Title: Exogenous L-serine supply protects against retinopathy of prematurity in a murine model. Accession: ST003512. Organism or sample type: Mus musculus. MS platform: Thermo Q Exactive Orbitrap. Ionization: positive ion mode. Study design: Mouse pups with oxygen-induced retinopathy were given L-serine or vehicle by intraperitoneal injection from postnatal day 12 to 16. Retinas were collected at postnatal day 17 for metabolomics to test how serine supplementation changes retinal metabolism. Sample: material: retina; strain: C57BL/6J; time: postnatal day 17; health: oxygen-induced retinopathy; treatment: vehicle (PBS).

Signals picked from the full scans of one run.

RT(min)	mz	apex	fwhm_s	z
13.59	385.0582	5.9e4	7	-
13.59	172.0713	5.1e4	8	-
13.59	325.0913	4.5e4	12	-
13.59	342.0163	3.1e4	10	-
13.59	304.0312	2.7e4	6	-
13.62	389.1199	6.4e4	7	-
13.62	185.0296	6.3e4	18	-
13.62	162.0869	5.4e4	10	-
13.62	203.0460	3.8e4	33	-
13.62	451.1419	2.9e4	18	-
13.62	432.2190	2.8e4	10	-
13.62	115.0695	2.3e4	11	-
13.64	88.4446	3.1e4	14	-
13.64	574.2223	2.6e4	6	-
13.64	80.9736	2.6e4	17	-
13.66	202.9762	6.7e4	23	-
13.66	78.3454	4.2e4	11	-
13.66	184.0391	3.9e4	18	-
13.66	184.2482	3.7e4	16	-
13.66	100.6305	3.6e4	11	-
13.66	353.7822	3.1e4	15	-
13.66	183.8988	3.1e4	12	-
13.66	304.0965	2.9e4	12	-
13.66	367.2648	2.8e4	17	-
13.66	184.1055	2.6e4	21	-
13.66	115.5196	2.6e4	16	-
13.66	123.0916	2.3e4	29	-
13.69	263.0492	1.7e5	28	-
13.69	635.1385	1.0e5	12	1
13.69	796.2224	9.6e4	10	1
13.69	140.0104	9.3e4	22	-
13.69	183.3884	8.3e4	18	2
13.69	166.0259	6.0e4	20	-
13.69	184.7636	4.4e4	11	-
13.69	818.2046	3.8e4	7	-
13.69	187.1251	3.4e4	20	-
13.69	275.5664	3.3e4	7	-
13.69	382.0737	2.9e4	19	-
13.69	71.0732	2.7e4	10	-
13.69	157.2370	2.7e4	23	-
13.69	279.5323	2.7e4	11	-
13.69	184.3746	2.5e4	9	-
13.69	628.9496	2.2e4	15	-
13.71	308.0797	1.9e5	7	2
13.71	372.1226	1.2e5	17	1
13.71	484.1154	8.2e4	8	-
13.71	183.3851	6.8e4	7	-
13.71	250.0369	6.3e4	19	-
13.71	260.0432	4.7e4	13	-
13.71	84.5625	4.3e4	14	-
13.71	128.0704	4.2e4	25	-
13.71	198.1227	2.8e4	63	-
13.71	651.1035	2.7e4	10	-
13.71	345.0768	2.7e4	24	-
13.71	462.0852	2.6e4	20	-
13.71	69.8828	2.6e4	16	-
13.71	256.0934	2.5e4	15	-
13.71	88.1125	2.4e4	175	-
13.71	100.6313	2.3e4	26	-
13.71	83.3710	2.2e4	12	-
13.74	166.0624	5.1e4	18	-
13.74	84.5618	4.3e4	18	-
13.74	326.0556	4.0e4	7	-
13.74	78.3457	3.8e4	12	-
13.74	261.9738	3.4e4	15	-
13.74	157.2357	2.9e4	14	-
13.74	88.4452	2.8e4	23	-
13.74	556.1362	2.8e4	7	-
13.74	128.1068	2.7e4	13	-
13.74	155.0699	2.5e4	15	-
13.74	115.5204	2.4e4	22	-
13.76	184.7603	7.5e4	19	-
13.76	133.9763	2.7e4	24	-
13.78	203.0518	1.8e5	13	-
13.78	104.0900	3.8e4	18	-
13.78	198.0965	3.6e4	9	-
13.80	192.0317	4.2e4	124	-
13.80	228.1101	3.5e4	10	-
13.80	103.1232	2.9e4	275	-
13.80	183.9362	2.6e4	26	-
13.82	184.0296	1.7e5	12	-
13.82	210.0864	1.4e5	10	-
13.82	126.0218	8.9e4	62	-
13.82	304.1604	6.0e4	10	-
13.82	188.0366	5.8e4	50	-
13.82	116.0635	4.0e4	12	-
13.82	78.3466	2.4e4	25	-
13.82	146.0266	2.4e4	133	-
13.82	221.8006	2.3e4	20	-
13.85	113.1074	1.4e5	109	1
13.85	340.0268	1.1e5	44	-
13.85	410.1785	8.5e4	9	-
13.85	134.0808	8.2e4	10	-
13.85	389.1197	5.4e4	13	-
13.85	181.1083	3.9e4	9	-
13.85	198.0873	3.2e4	27	-
13.85	364.0632	3.0e4	23	-
13.85	262.1266	2.7e4	18	-
13.85	145.0137	2.7e4	36	-
13.85	98.0603	2.5e4	12	-
